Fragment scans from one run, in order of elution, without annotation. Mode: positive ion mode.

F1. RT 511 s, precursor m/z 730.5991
262.2540  3
339.2898  5
383.3150  6
409.3314  18
431.3172  4
457.3268  7
625.5220  9
630.6182  23
671.5601  26
671.6149  56
713.5724  6
723.5557  4
723.6130  11
730.5950  100

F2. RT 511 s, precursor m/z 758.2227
221.0842  3
281.0519  10
299.0621  4
341.0187  5
355.0705  5
409.3323  2
415.0379  5
429.0899  7
503.1083  12
630.6166  2
671.5689  3
671.6135  4
730.5975  13
758.2231  100

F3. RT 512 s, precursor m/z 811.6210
183.0665  1
184.0734  7
197.0805  6
235.0963  2
617.1786  4
652.5377  3
711.5486  3
729.5610  5
747.5718  2
758.2193  9
761.5867  4
779.5965  13
793.6139  92
811.6191  100

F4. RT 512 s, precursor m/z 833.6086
184.0738  29
688.6258  2
688.6444  1
793.6177  1
801.5820  2
811.6221  1
811.7126  3
829.7183  100
833.6046  72

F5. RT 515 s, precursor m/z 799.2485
59.0634  6
217.0181  40
393.0373  2
411.0475  73
429.0467  1
587.0555  17
605.0755  27
781.0845  9
799.2501  100

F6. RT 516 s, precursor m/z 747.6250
59.0638  9
184.0732  3
407.3182  2
409.3318  2
433.3358  1
601.5207  5
606.5533  2
623.4987  2
706.5964  13
711.5533  100
747.6190  66

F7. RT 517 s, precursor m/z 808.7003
184.0732  37
264.2684  10
549.4861  3
603.5380  3
625.5178  12
628.6434  3
706.6014  5
711.5554  31
747.5536  27
747.6189  81
749.5126  15
765.5783  4
806.0427  4
808.6975  100

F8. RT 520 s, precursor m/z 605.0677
217.0169  100
344.9525  4
411.0051  1
411.0460  59
429.0430  5
436.9909  1
587.0567  10
605.0643  14

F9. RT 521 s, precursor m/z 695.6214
59.0636  5
395.3160  3
396.3206  3
397.3317  6
398.3344  8
407.3154  2
408.3208  3
421.3312  6
422.3352  8
576.5076  14
580.5390  12
590.5232  5
618.6203  2
658.6116  100

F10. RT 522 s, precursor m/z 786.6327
184.0732  100
395.3545  3
407.3168  3
409.3336  10
433.3338  8
435.3474  5
599.5048  5
627.5356  12
658.6133  4
695.6021  12
695.6844  7
715.5853  6
732.6146  83
784.1111  4

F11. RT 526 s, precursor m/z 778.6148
184.0724  2
311.2375  2
387.2899  4
392.2912  2
411.3455  41
455.3148  7
483.3543  2
547.4701  2
651.5386  7
720.6166  5
739.5862  3
743.6203  5
756.6124  100
756.7003  3

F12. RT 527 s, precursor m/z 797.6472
59.0632  12
184.0725  7
387.2885  10
411.3458  17
455.3153  5
651.5305  8
737.5257  6
743.6259  14
756.5547  12
756.6158  77
761.6310  5
778.5851  56
778.6279  28
797.6429  100

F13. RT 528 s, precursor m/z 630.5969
149.1368  2
161.1329  4
177.1634  4
197.0843  2
203.1805  3
313.1708  3
313.2747  22
551.3689  4
551.3953  4
551.4549  5
551.5032  100
551.6310  22
613.5800  7
630.5967  42

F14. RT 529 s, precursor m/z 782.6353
184.0733  39
197.0815  20
237.1141  2
437.3633  1
517.4714  1
531.4965  1
645.4975  2
681.5615  1
695.5410  3
709.5602  6
723.6255  2
727.5681  100
780.0970  1

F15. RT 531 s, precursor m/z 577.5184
197.0806  3
237.2212  1
265.2521  1
409.3325  14
509.3636  2
571.6779  2
573.4873  100
577.5181  72

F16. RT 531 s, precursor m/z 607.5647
197.0819  3
265.2531  1
267.2685  2
409.3321  7
409.3671  2
448.9926  1
509.3655  2
573.4380  1
573.4882  68
577.4299  7
577.5161  100
577.6014  2
605.6628  1
607.5662  60

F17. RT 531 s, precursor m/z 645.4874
197.0819  11
249.1073  2
267.2733  2
409.3355  7
495.3512  2
509.3628  2
573.4897  64
577.4265  5
577.5200  89
578.6368  1
607.2330  2
607.4979  3
607.5665  100
645.4900  16

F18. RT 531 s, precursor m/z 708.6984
59.0636  22
263.2367  4
265.2535  3
407.3152  2
409.3319  100
411.3481  48
435.3479  68
437.3626  9
575.5042  79
603.5350  58
632.6354  8
672.6289  14
687.5560  9
691.5878  5

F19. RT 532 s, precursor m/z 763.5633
184.0733  8
264.2715  2
290.9282  2
386.2756  2
599.5052  15
603.5367  4
627.5258  2
632.6322  3
727.5735  5
732.6139  10
744.5910  5
744.6329  2
749.5455  34
749.6390  100

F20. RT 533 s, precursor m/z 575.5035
149.0947  2
163.1123  3
165.0910  16
175.1134  2
177.0911  4
191.1062  4
195.0349  3
205.1240  4
215.1448  2
233.1519  2
371.0559  3
401.3401  3
429.3728  100
575.5015  58

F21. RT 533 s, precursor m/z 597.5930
147.1160  2
165.0903  5
177.0899  2
191.1103  2
205.1219  2
233.1547  1
237.2229  2
371.0516  2
401.3352  1
411.3709  5
429.3742  83
575.4139  6
575.5048  100
575.6062  5

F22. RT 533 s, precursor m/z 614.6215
263.2347  2
264.2689  23
599.5037  100
602.5201  2
603.3372  1
603.5286  33
603.5858  2
614.6255  28

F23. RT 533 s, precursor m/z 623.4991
263.2384  2
264.2701  37
337.2748  8
341.2941  1
599.5023  100
603.4567  1
603.5316  33
614.1862  2
614.4371  2
614.4959  1
614.5513  1
614.6232  39
623.5051  68

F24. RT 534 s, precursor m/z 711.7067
59.0628  11
264.2705  22
337.2769  9
409.3221  9
410.3344  9
412.3447  7
414.3550  5
578.5188  12
599.5047  86
603.5298  24
606.5362  7
614.6215  36
623.5026  100
711.7101  44

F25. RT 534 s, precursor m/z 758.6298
184.0730  70
411.3451  6
437.3643  5
457.3320  3
599.5048  5
603.5325  4
614.6194  3
623.5015  7
625.5221  4
653.5499  2
711.6246  9
711.7040  4
713.5707  100
741.5956  3

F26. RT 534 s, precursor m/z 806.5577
184.0731  21
549.4841  1
575.5050  1
623.5013  1
650.4376  2
706.4689  1
713.5716  5
758.5721  37
771.5529  1
772.5526  1
799.5485  1
799.6690  5
804.0209  1
806.5632  100

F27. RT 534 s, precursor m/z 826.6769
184.0737  19
627.5310  1
632.6385  1
650.4451  2
706.4730  2
713.5812  2
758.5714  19
758.6248  3
799.6655  2
804.0146  2
806.4746  2
806.5641  100
806.6878  1
826.6672  7

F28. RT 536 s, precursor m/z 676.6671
252.2679  6
262.2541  2
264.2689  65
282.2790  12
602.6406  2
614.6238  10
616.1786  37
632.6345  88
640.6450  10
650.4698  56
650.6432  14
656.5634  2
658.6492  100
676.6622  17

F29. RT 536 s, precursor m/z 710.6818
264.2678  18
407.3157  23
408.3190  61
409.3226  47
411.3464  29
412.3499  50
413.3538  35
604.5398  22
605.5417  100
616.1801  27
632.6345  24
650.4702  15
658.6504  48
676.5567  23

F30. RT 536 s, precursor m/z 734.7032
184.0728  8
407.3162  39
409.3301  17
435.3474  90
437.3630  98
463.3785  10
573.4895  10
601.5195  100
605.5410  13
629.5515  48
710.6219  38
710.7051  7
717.6041  21
734.7059  12

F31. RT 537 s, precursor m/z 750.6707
59.0632  8
387.2878  3
407.3189  11
409.3310  4
435.3485  27
437.3639  32
461.3679  3
463.3751  3
573.4881  5
601.5207  33
629.5510  17
709.3826  11
717.5970  6
734.6306  100

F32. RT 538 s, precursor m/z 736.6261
347.1784  2
383.3176  5
397.3313  16
438.3669  2
441.2901  3
442.2957  5
551.5020  9
565.5172  6
592.3990  4
603.5222  3
648.4623  100
670.4406  4
670.5992  18
736.6281  31

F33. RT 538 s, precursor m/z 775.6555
59.0635  12
383.3194  8
397.3315  15
437.3563  7
551.4994  6
565.5140  7
603.5292  9
631.5569  8
648.4590  100
670.4459  10
670.6035  24
736.6353  71
736.7150  6
775.6532  38

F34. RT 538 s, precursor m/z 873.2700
59.0633  9
184.0733  19
397.3308  4
551.5011  2
603.5215  2
631.5609  2
648.4658  25
670.4451  2
670.6011  6
736.6354  13
775.5494  4
775.6108  5
775.6523  16
873.2711  100

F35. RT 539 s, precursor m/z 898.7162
184.0728  20
575.5044  1
599.5012  2
601.5262  1
648.4640  9
670.6071  2
736.6321  5
775.6517  10
775.6940  1
872.7098  45
873.2704  68
873.4619  1
873.7188  9
898.7286  100

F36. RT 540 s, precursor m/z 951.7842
59.0635  2
898.7277  2
903.4017  1
903.7674  13
945.6810  1
945.7865  46
951.7776  100

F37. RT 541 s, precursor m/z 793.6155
197.0803  5
355.1892  3
397.3329  9
409.3316  5
423.3470  10
549.4857  4
577.5192  13
591.5329  6
652.5377  7
696.6141  33
696.6836  3
729.5645  4
761.5840  3
793.6135  100

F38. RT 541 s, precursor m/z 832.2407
197.0795  2
281.0530  3
299.0626  3
355.0703  15
429.0901  3
503.1115  4
577.5180  3
652.5400  8
696.6148  7
729.5620  3
761.5937  3
775.6039  3
793.6129  100
832.2421  79

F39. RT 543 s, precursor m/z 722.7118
59.0633  10
264.2691  34
423.3477  13
425.3628  12
449.3630  5
575.5055  12
589.5176  4
603.5390  8
617.5494  7
628.6351  10
646.6511  100
651.5378  11
664.6625  14
722.7152  63

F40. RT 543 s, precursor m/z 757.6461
264.2691  12
423.3477  26
425.3625  22
449.3645  13
575.5078  17
589.5231  10
603.5325  18
617.5521  13
646.6516  84
651.5345  11
664.6617  13
722.6332  95
722.7153  100
757.6486  33

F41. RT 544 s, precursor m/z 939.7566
573.4863  3
574.4927  2
575.5020  2
576.5071  4
602.5268  3
760.5853  27
760.6423  5
856.7467  9
863.6833  5
874.7576  3
891.4368  3
891.7068  64
904.7544  3
939.7573  100

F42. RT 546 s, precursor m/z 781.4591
407.4243  1
587.0504  2
601.5195  100
781.4607  29

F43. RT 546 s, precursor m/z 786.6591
184.0731  100
440.3834  5
489.3940  18
491.4115  13
573.4898  6
587.0525  4
597.4889  10
599.5020  11
601.5195  67
625.5150  4
769.6354  13
781.4597  65
781.5576  34
784.1143  5

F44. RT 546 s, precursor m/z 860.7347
184.0730  10
489.3956  3
547.4723  6
549.4885  5
563.4666  3
587.4662  8
589.4841  8
599.5096  3
615.4965  4
786.4169  6
786.6037  100
825.6982  4
843.7076  13
860.7262  65

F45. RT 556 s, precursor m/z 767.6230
435.3444  2
437.3639  1
439.3784  2
463.3782  2
465.3972  1
549.4903  1
575.5042  2
601.5182  2
603.5326  5
631.5679  1
736.6458  11
736.7142  1
741.6000  41
767.6164  100

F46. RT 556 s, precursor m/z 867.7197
549.4877  12
550.4915  17
551.5021  5
552.5074  7
575.5052  13
576.5044  24
577.5211  10
578.5209  22
741.5970  13
767.6160  100
777.5735  21
777.6678  90
832.7503  15
850.7581  12

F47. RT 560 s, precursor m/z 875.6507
184.0724  4
575.5032  5
577.5179  3
601.5201  5
602.5228  2
690.6446  4
793.6244  23
800.5585  5
800.6773  22
816.6127  2
817.6108  10
845.6429  3
857.7537  4
875.6544  100

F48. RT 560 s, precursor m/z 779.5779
183.0643  25
281.1546  14
355.1916  62
387.2813  19
474.3420  15
480.3276  11
492.3381  15
597.5344  11
697.5149  13
729.5540  19
744.6197  100
747.5832  26
761.5828  74
762.6533  33

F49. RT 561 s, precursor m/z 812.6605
184.0731  9
197.0808  17
467.4095  22
491.4091  39
493.4277  8
539.4123  10
573.4890  10
575.5050  15
599.5046  19
625.5220  9
771.6539  12
788.6125  16
788.6765  100
795.6393  22

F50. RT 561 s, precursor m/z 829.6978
59.0632  6
184.0729  5
197.0809  4
467.4108  10
491.4067  6
539.4118  5
575.5090  4
623.5037  2
625.5218  4
788.6755  7
795.6415  9
812.5432  3
812.6705  100
829.7058  95

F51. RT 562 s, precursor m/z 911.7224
197.0803  2
355.0705  5
359.0297  2
429.0899  7
576.5117  3
729.5656  4
793.6144  16
812.6717  4
821.6478  5
829.7058  11
894.7331  2
905.7903  60
906.2617  38
911.7306  100

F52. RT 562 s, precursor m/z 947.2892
59.0630  3
576.5099  2
729.5649  3
793.6149  14
821.6573  3
829.7147  3
851.6702  2
905.7237  2
905.7961  15
906.2643  11
908.8331  1
911.6056  2
911.7285  100
947.2909  46

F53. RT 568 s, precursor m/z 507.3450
197.0801  100
199.0761  7
219.1034  7
231.1016  8
233.1182  7
237.1126  8
299.1641  8
353.2448  6
367.2244  15
381.2465  20
387.2469  18
399.2530  95
425.2683  7
507.3467  59

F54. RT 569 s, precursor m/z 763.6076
184.0728  4
411.3463  55
439.3782  70
467.4044  3
495.4453  4
523.4726  3
551.5038  23
575.5089  10
579.5369  56
607.5706  3
659.5012  16
699.5357  21
712.6471  100
763.6010  71

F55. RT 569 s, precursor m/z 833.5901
184.0739  3
411.3459  13
439.3784  15
551.5076  7
575.5157  4
579.5358  12
607.5692  2
659.5060  5
699.5325  9
712.6440  32
731.5737  2
763.6035  42
763.6760  4
833.5873  100

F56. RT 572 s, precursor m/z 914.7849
569.4580  5
595.4721  4
599.5045  3
601.5186  12
603.5355  7
613.4841  5
615.4999  12
617.5162  7
641.5167  3
869.7173  13
879.7443  7
897.7549  14
905.7951  71
914.7756  100

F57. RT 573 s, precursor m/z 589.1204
201.0438  61
219.0536  14
395.0461  9
395.0715  100
589.1127  2

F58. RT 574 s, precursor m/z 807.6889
59.0637  3
184.0734  13
491.4107  6
493.4256  10
519.4404  10
547.4709  4
573.4947  5
577.5200  2
601.5209  7
622.4863  3
746.4877  4
790.6939  24
805.5562  28
805.7018  100

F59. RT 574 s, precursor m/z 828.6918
211.0959  8
531.4413  8
533.4551  7
547.4719  4
573.4864  3
599.5022  5
601.5188  3
790.6942  3
805.5547  5
805.7045  18
807.5712  43
807.6461  40
811.6801  7
828.7032  100

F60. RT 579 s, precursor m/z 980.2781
221.0845  2
281.0515  3
299.0618  4
355.0701  7
359.0278  2
415.0356  2
429.0886  11
503.1074  9
518.4316  3
550.4925  2
576.5065  4
604.5372  2
791.6964  23
980.2808  100

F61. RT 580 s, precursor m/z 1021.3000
59.0633  3
264.2682  6
299.0626  4
355.0695  6
359.0271  2
429.0894  9
503.1060  7
602.5861  17
604.6090  2
620.5971  5
979.8118  10
980.2785  100
980.6387  2
1021.3062  94

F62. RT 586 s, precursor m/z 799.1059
217.0171  13
237.2187  2
411.0472  25
493.4259  15
495.4424  11
519.4417  33
521.4581  100
547.4730  53
549.4881  30
575.5036  19
603.5379  4
605.0735  10
792.7065  16
799.1074  4

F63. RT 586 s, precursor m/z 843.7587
521.4573  68
522.4607  100
546.4604  23
547.4716  18
550.4914  18
570.4607  36
572.4769  35
575.5038  21
576.5075  21
598.4919  33
602.5221  26
798.6691  27
804.7086  44
826.7033  70

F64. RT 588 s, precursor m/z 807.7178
59.0629  4
184.0733  3
515.4052  1
521.4504  1
577.5141  1
578.5033  1
771.5103  1
771.6485  100
807.7119  30

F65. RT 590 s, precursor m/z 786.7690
184.0729  38
264.2689  10
519.4409  37
521.4574  100
530.5305  6
786.7708  48

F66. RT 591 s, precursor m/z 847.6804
521.4584  7
523.4720  9
545.4579  3
548.4739  3
549.4785  4
569.4583  6
574.4916  4
575.5004  17
576.4970  5
577.5225  3
597.4876  3
825.6994  3
842.7275  26
847.6866  100

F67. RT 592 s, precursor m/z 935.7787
59.0635  7
599.5020  1
600.5068  1
636.5031  1
645.4894  1
850.7008  6
851.7109  1
873.6913  1
899.7121  34
933.6833  1
933.7903  21
935.7826  100

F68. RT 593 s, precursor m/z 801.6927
184.0730  3
261.2220  6
285.2395  2
471.4229  2
499.4539  2
521.4533  2
523.4758  7
545.4563  9
547.4696  3
573.4886  10
595.4733  18
601.5293  2
783.6897  9
801.7004  100

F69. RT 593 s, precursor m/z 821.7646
522.4613  12
523.4665  26
524.4667  18
545.4583  13
547.4658  18
548.4710  21
549.4810  21
550.4854  18
573.4907  14
575.4956  19
576.4989  24
577.5102  10
595.4726  13
801.6961  100

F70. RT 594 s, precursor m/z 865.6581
197.0808  30
198.0841  12
535.4717  8
559.4711  18
561.4893  10
575.5051  6
583.4757  5
597.4914  9
599.5068  19
601.5242  6
839.7159  12
847.6884  6
849.6961  65
856.7415  100

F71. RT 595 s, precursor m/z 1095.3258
299.0636  6
355.0717  11
429.0882  7
503.1081  3
647.5081  4
649.5270  7
673.5298  2
949.7240  100
977.7413  3
994.7897  36
1053.9126  2
1054.3026  64
1076.9380  4
1095.3282  14

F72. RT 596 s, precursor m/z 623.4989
263.2354  1
269.2276  1
337.2742  5
547.4716  4
573.4885  33
573.6824  1
575.4083  2
575.5029  100
621.5347  1
623.5039  81

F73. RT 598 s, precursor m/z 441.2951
149.1327  9
169.0890  7
175.0764  5
197.0807  48
199.0754  22
217.0921  8
231.2093  7
235.1057  5
243.0956  6
299.1585  24
367.2333  5
368.2268  5
381.2449  9
399.2509  100

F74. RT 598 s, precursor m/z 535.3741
181.0843  9
197.0803  91
199.0692  14
235.0894  6
239.1076  6
299.1575  11
349.2184  8
353.2260  6
367.2300  6
381.2500  6
399.2520  49
441.2976  38
517.3687  13
535.3773  100

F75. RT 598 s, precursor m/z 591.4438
149.1327  4
195.0999  5
197.0796  33
235.1035  4
299.1631  4
327.1997  5
399.2539  22
441.3024  14
535.3793  44
535.4113  4
535.4725  100
535.5177  6
573.4975  4
591.4435  30

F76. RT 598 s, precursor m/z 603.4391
197.0817  45
399.2545  24
441.3006  11
535.3802  38
535.4721  100
535.5462  7
571.4118  10
591.2826  9
591.3587  7
591.4335  27
591.4919  19
591.5568  7
591.6019  10
603.4368  38

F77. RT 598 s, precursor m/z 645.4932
197.0801  20
399.2574  4
441.3154  4
535.3759  9
535.4301  3
535.4714  34
591.4334  7
591.4626  6
591.5314  9
603.4365  26
603.4658  5
603.5301  100
603.5793  6
645.4958  24

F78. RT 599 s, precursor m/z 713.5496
197.0808  23
399.2479  10
441.3066  8
535.3759  7
535.4771  28
591.4299  4
591.5134  4
603.4354  17
603.4634  6
603.5256  100
643.4917  4
645.4879  37
645.5419  14
713.5569  48

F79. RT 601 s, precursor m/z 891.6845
547.4770  1
549.4866  2
575.5040  3
597.4855  4
597.5080  2
604.5428  2
835.7129  3
837.7048  10
837.7745  1
853.7280  90
867.6768  5
867.7374  12
867.8021  2
891.6915  100

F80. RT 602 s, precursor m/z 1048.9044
195.0361  12
196.0393  1
339.2919  4
623.5051  8
625.5198  38
630.6230  2
649.5211  20
671.5063  4
697.5258  5
901.7324  3
937.7939  4
953.7609  8
970.7892  100
1048.9119  27

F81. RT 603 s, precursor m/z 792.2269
184.0736  23
495.4419  14
651.5466  1
786.5999  100
786.7180  4

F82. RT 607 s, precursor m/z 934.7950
313.2745  6
575.5027  32
589.5172  12
599.5057  31
601.5172  4
613.5195  3
623.5057  9
647.5040  16
852.7161  7
887.7875  6
903.7457  8
917.7664  3
920.7722  100
934.7880  72

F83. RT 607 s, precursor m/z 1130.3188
239.0957  1
355.0717  3
429.0923  2
430.0919  1
431.0843  1
647.5010  1
902.7312  16
920.7681  1
927.7272  2
934.7848  2
951.7427  100
987.7103  6
987.8145  19
1130.3157  41

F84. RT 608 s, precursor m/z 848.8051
547.4716  8
548.4755  23
549.4829  44
550.4910  65
551.4937  64
552.5055  6
573.4878  23
574.4913  76
575.4952  100
576.5062  72
577.5095  82
602.5228  17
603.5258  22
831.7371  28

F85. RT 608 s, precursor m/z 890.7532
563.5015  11
573.4896  7
575.5037  20
579.5300  4
585.4868  7
587.5043  23
589.5155  10
597.4890  11
599.5048  16
601.5178  9
611.5001  6
625.5138  7
867.7470  15
884.7722  100

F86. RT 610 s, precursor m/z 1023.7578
195.0350  17
575.5027  2
623.4998  1
627.5364  2
651.5328  1
953.7599  2
963.8159  3
972.8045  14
977.7591  100
1023.7612  14

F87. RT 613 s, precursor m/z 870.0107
263.2369  3
265.2537  2
561.4896  73
563.5053  100
573.4881  15
575.5057  50
577.5208  3
587.5053  47
589.5198  26
601.5213  65
603.5331  3
615.5350  2
843.7477  6
860.7705  37

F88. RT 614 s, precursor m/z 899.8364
263.2376  7
575.5040  13
576.5074  21
598.4922  12
599.5020  70
600.5052  84
601.5173  81
602.5207  100
603.5378  20
604.5362  30
625.5185  13
626.5227  25
864.7535  15
882.7618  86

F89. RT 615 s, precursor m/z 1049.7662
195.0355  11
589.5201  2
590.5232  3
603.5337  2
604.5419  3
615.5353  2
616.5380  3
638.5239  3
640.5391  3
650.5262  2
919.7199  5
920.7863  7
937.8046  100
1049.7639  12

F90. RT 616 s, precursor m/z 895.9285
263.2369  3
573.4887  3
575.5056  4
587.5047  45
589.5211  100
591.5368  3
599.5055  39
601.5200  43
603.5328  3
613.5220  4
615.5341  3
627.5408  2
869.7584  13
886.7888  31

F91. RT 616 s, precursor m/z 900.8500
552.5085  17
577.5180  32
578.5251  57
579.5283  51
599.5031  27
600.5091  43
601.5155  66
602.5253  53
603.5286  62
604.5411  16
605.5431  17
626.5256  47
627.5290  58
883.7703  100

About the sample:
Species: Rattus norvegicus
Study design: Rats received bilateral rotator cuff tears of the supraspinatus muscle. Muscle lipidomes were profiled at 0, 10, 30 and 60 days after surgery to follow changes over time.
Preparation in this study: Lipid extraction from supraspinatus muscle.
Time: 30 days after surgery
Material: supraspinatus muscle
Health: rotator cuff tear
Setting: left shoulder
Dataset: Metabolomics Workbench ST000666 - GNPS - Rat Rotator Cuff Lipidomics
Keywords: Metabolomics Workbench, ST000666, MS analysis
